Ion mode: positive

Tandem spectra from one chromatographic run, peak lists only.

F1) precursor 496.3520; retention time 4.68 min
DOMINANT (over 40%): m/z 184.081; 104.112
INTERMEDIATE (10 to 40%): m/z 86.101; 125.005
MINOR (up to 10%): m/z 185.084; 166.067; 160.087; 105.113; 236.236; 87.104; 95.090; 98.987; 212.242; 411.040; 419.266; 140.110; 259.894; 198.105; 240.241; 145.073; 109.107; 314.279

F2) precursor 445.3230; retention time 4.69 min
DOMINANT (over 40%): m/z 105.074; 131.090; 119.092; 143.093; 133.105; 159.122; 93.076; 181.108; 221.142; 147.124; 207.125; 183.121; 195.124; 169.109; 91.061; 211.152; 107.093
INTERMEDIATE (10 to 40%): m/z 95.088; 145.106; 157.108; 235.154; 209.137

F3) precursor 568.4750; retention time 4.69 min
DOMINANT (over 40%): m/z 311.305; 368.362; 102.095
INTERMEDIATE (10 to 40%): m/z 369.366; 312.311; 123.123
MINOR (up to 10%): m/z 107.056; 81.074; 135.085; 84.081; 128.114; 82.082; 370.371; 509.041; 485.770; 103.102; 396.119; 106.061; 79.058; 568.468; 329.335; 395.397

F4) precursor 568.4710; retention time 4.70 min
DOMINANT (over 40%): m/z 311.306; 368.365
INTERMEDIATE (10 to 40%): m/z 102.098; 123.121; 312.310; 369.363
MINOR (up to 10%): m/z 81.074; 394.390; 84.083; 128.114; 313.316; 103.099; 137.827; 95.089; 105.077; 173.105; 483.036; 110.100; 451.440; 481.057; 102.142; 485.785

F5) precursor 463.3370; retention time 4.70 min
DOMINANT (over 40%): m/z 105.074; 145.109; 143.090; 91.060; 93.075
INTERMEDIATE (10 to 40%): m/z 119.090; 131.092; 171.123; 183.122; 133.108; 195.123; 107.092; 169.107; 142.085; 129.074; 185.140; 159.126; 155.092; 197.141; 207.127; 211.160; 117.076

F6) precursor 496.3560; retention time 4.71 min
DOMINANT (over 40%): m/z 184.080
INTERMEDIATE (10 to 40%): m/z 104.113; 125.004; 86.101
MINOR (up to 10%): m/z 173.100; 185.077; 98.991; 105.116; 284.273; 166.067; 184.861; 399.350; 79.063; 167.073; 267.259; 236.250; 240.252; 112.943; 145.065; 212.240; 99.071; 266.259

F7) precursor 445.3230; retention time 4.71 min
DOMINANT (over 40%): m/z 91.058; 107.092; 119.091; 95.090; 131.090; 145.107; 105.075; 93.075; 167.092; 143.093; 197.141; 121.107; 117.076; 171.123; 169.107; 79.059; 183.122; 195.123; 181.107; 157.103; 209.133
INTERMEDIATE (10 to 40%): m/z 196.128

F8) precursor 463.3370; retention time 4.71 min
DOMINANT (over 40%): m/z 105.077; 93.075; 197.140; 91.059; 133.108; 199.155; 145.108; 183.124; 169.109; 95.092; 159.121; 171.124; 143.094; 117.074; 168.094
INTERMEDIATE (10 to 40%): m/z 119.089; 120.093; 79.060; 223.154; 185.140; 195.125; 193.107

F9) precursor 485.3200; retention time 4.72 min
DOMINANT (over 40%): m/z 84.049; 102.061
INTERMEDIATE (10 to 40%): m/z 226.225; 86.100; 243.146; 100.080; 209.198
MINOR (up to 10%): m/z 93.076; 346.795; 347.844; 249.162; 441.350; 130.059; 139.107; 259.156; 406.112; 184.079; 300.143; 353.222; 209.007; 103.067; 286.149

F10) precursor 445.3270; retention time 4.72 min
DOMINANT (over 40%): m/z 105.073; 145.105; 157.106; 131.091; 129.076; 119.090; 91.057; 183.124
INTERMEDIATE (10 to 40%): m/z 93.077; 181.109; 133.107; 195.122; 169.107; 167.089; 107.090; 197.142; 143.092; 209.144; 81.076; 207.125; 196.126; 92.059

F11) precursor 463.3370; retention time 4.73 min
DOMINANT (over 40%): m/z 105.075; 131.089; 145.108; 93.076; 197.142; 119.092; 171.125; 183.125; 211.155; 155.091; 143.091; 185.139; 107.090; 81.074; 159.124; 91.058; 95.090; 157.109; 117.076
INTERMEDIATE (10 to 40%): m/z 156.097; 129.073; 142.086

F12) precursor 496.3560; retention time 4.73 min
DOMINANT (over 40%): m/z 184.081; 104.112
INTERMEDIATE (10 to 40%): m/z 86.100; 125.004; 173.101
MINOR (up to 10%): m/z 313.287; 105.116; 98.989; 145.073; 184.229; 97.111; 185.083; 145.105; 190.134; 143.089; 159.066; 435.286; 135.084; 166.067; 123.121; 135.113; 234.053
